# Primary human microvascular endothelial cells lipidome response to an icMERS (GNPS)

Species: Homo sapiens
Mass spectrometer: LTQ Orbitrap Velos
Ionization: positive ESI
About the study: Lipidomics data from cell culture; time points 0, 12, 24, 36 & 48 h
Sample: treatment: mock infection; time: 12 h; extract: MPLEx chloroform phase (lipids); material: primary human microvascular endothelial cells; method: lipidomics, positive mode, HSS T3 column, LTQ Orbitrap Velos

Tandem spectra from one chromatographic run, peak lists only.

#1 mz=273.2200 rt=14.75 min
mz,intensity
109.083,41
127.153,76
135.156,34
147.127,350
149.139,55
159.147,152
167.147,257
173.177,72
189.212,51
191.224,37
199.161,84
213.182,45
215.204,53
217.168,161
229.208,56
231.189,38
245.219,143
255.223,999

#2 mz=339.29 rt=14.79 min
mz,intensity
217.126,201
275.237,48
283.138,261
285.260,38
293.275,80
303.288,100
321.299,999

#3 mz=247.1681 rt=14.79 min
mz,intensity
107.085,44
121.101,44
125.096,57
135.080,118
149.059,269
149.096,70
159.080,61
163.111,185
163.148,45
173.096,159
175.111,51
177.090,236
187.111,46
191.106,203
200.119,54
201.127,186
229.158,261
247.168,999

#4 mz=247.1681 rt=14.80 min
mz,intensity
107.099,396
121.137,67
123.131,80
124.054,60
125.094,80
135.177,192
137.149,59
149.100,230
151.154,87
163.153,305
177.127,458
189.209,83
191.112,590
201.103,87
203.165,76
205.255,93
219.247,97
229.149,999

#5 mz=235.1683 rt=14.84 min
mz,intensity
95.085,30
97.101,18
123.044,18
133.064,16
135.080,36
137.059,28
147.080,39
149.096,22
151.075,151
161.096,37
165.091,198
175.111,25
177.127,17
179.106,88
193.122,21
207.174,13
217.158,83
235.169,999

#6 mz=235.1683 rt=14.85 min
mz,intensity
97.120,334
111.128,100
113.074,53
123.163,83
125.133,36
135.159,97
137.166,114
147.167,44
151.132,490
161.189,140
163.199,34
165.145,777
175.084,93
179.132,544
189.236,111
193.173,184
207.206,149
217.196,999

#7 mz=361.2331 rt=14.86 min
mz,intensity
109.051,63
123.091,66
149.088,94
151.114,55
191.184,82
221.247,56
235.240,57
239.262,53
261.149,999
269.146,54
303.257,98
305.275,103
315.291,115
319.254,89
325.360,133
331.283,80
333.195,91
343.264,813

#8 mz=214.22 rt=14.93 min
mz,intensity
58.006,38
71.056,32
113.131,39
158.177,53
159.151,59
168.173,43
172.170,41
179.138,524
186.189,90
196.173,245
197.146,999

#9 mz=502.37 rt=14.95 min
mz,intensity
361.291,342
373.183,167
484.554,120
485.363,999

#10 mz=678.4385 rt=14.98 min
mz,intensity
191.071,32
233.165,31
235.087,113
277.211,147
279.112,55
321.297,72
549.278,120
661.442,999

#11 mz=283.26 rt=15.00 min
mz,intensity
95.113,82
99.131,107
109.125,102
111.144,76
123.134,323
127.137,53
137.150,238
141.119,112
151.171,252
163.207,106
165.195,86
177.199,112
191.231,83
223.188,66
227.240,123
237.187,55
247.250,794
265.247,999

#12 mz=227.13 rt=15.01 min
mz,intensity
89.086,106
121.053,83
133.041,375
139.068,90
147.148,31
165.081,999
169.150,53
183.077,47
191.220,81
209.079,351
